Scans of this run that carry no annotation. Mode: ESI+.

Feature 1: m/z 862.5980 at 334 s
804.5515;100
731.5441;48
602.5189;43
585.5228;23
184.0737;16
845.5410;9
601.5223;7
845.5667;7
730.5384;5
677.5341;4
802.5069;4
844.6085;3
730.5602;3
520.5144;2
219.1728;2
845.5018;2

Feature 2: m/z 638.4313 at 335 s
621.3082;100
638.4304;70
509.1837;19
565.2481;14
88.1136;13
523.4716;5
453.1173;5
279.1130;4
335.1756;3
223.0513;3
271.2057;2

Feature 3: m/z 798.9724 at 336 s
599.5025;100
184.0744;29
600.4999;29
601.5003;15
583.5287;9
528.3115;8
583.5022;7
601.5255;2

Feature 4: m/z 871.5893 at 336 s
88.1125;100
222.0126;23
88.0769;23
756.5547;14
811.4800;10
770.4828;10
672.4982;10
811.4486;8
868.8221;6
611.5373;6
854.5883;5

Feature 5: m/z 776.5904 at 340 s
718.5384;100
776.5792;100
184.0727;22
339.2885;3
340.2928;3

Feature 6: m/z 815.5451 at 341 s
757.5576;100
599.5028;23
184.0729;10
756.5514;7
798.5269;5

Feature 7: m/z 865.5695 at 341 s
807.5722;100
649.5189;74
848.5445;13
184.0740;9
806.5722;6

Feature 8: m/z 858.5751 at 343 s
858.5794;100
757.5571;13
800.5797;11
579.5269;11
581.5322;9
580.5282;6
184.0728;5
607.5569;4
756.5561;4
841.5675;4
578.5230;3
713.5054;2
758.5666;2
577.5145;1
841.5357;1
59.0644;1
673.5184;1
814.5013;1
809.5522;1
576.3412;1
550.3525;1
605.5497;1

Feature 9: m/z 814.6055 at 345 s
756.5526;100
814.6047;25
184.0730;12

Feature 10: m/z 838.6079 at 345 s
780.5519;100
838.6045;30
184.0735;11
578.5228;4
653.5459;3

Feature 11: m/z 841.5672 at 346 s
625.5184;100
841.5667;29
824.5410;20
783.5666;19
339.2890;4

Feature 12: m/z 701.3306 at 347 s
560.4767;100
684.4122;81
184.0710;60
683.5355;18
559.4671;8
119.0838;6
559.4838;4

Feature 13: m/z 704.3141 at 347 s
184.0726;100
185.0758;42
686.5682;11
125.0001;6
702.3195;4
86.0980;3

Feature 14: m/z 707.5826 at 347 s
184.0726;100
185.0753;54
705.2754;10
125.0000;8
86.0978;3
469.3114;3
524.4744;2

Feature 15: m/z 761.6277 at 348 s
703.5754;100
184.0735;30
576.5063;7

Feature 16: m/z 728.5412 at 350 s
669.4457;100
545.4542;58
523.4716;30
146.9818;16
726.1855;3

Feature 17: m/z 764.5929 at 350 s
706.5361;100
623.5029;29
184.0734;15
579.5255;8

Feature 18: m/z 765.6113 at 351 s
707.5413;100
624.5073;24
184.0734;14
706.5369;10
580.5286;2
185.0762;2

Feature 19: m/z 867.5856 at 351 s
651.5339;100
867.5853;23
850.5541;21
607.5555;3

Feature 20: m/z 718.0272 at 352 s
707.5367;100
706.5336;98
184.0731;77
718.0234;32
699.5610;31
669.4455;23
670.4525;18
545.4585;12
537.5015;9
519.4940;7
546.4626;7
185.0764;5
146.9838;4
523.4789;4
700.5570;4
264.2664;4
265.2719;4
667.2797;3
546.4371;2
478.3224;2
555.5073;2

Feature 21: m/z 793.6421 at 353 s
706.5376;100
184.0733;13
793.6329;6
577.5134;6
740.5245;2
776.5581;2
340.2957;2

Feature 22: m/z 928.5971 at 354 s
651.5300;100
928.5999;31
911.5586;12
910.6324;3
896.6633;2
628.5408;2
732.5791;2
911.6078;2

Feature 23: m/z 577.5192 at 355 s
577.5188;100
361.2740;32
560.2982;13
542.2888;2
102.0562;1
269.2269;1
265.2511;1
203.1787;1

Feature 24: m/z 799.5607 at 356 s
782.5305;100
799.5635;89
583.5054;81
542.2871;34
102.0562;18
324.2901;15
361.2738;11
496.2991;5
184.0733;5
279.2681;4

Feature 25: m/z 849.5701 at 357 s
732.5515;100
633.5213;21
832.5447;19
184.0726;18
734.5555;16
566.2875;8
733.5516;7
350.3026;4
102.0560;4
385.2725;3
222.0139;2

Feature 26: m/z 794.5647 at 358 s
794.5695;100
578.5231;42
605.5417;19
184.0727;14
777.5467;11
577.5200;6
736.5629;5
604.5376;4
603.5367;2

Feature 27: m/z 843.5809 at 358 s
627.5331;100
843.5828;32
826.5604;17

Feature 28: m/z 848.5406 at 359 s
733.5569;100
848.5365;44
732.5524;14
184.0746;12
222.0150;4
627.5357;3
734.5668;2
649.5197;2

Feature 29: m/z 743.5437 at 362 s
743.5498;100
732.5520;98
184.0733;26
695.4598;15
571.4694;10
602.5122;7
733.5558;4
549.4852;3
684.4614;3
146.9818;2
725.5645;2

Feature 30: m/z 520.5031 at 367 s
520.5097;100
264.2687;69
282.2810;11
252.2681;8
502.4950;7
490.4958;2

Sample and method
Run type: pooled QC
Study: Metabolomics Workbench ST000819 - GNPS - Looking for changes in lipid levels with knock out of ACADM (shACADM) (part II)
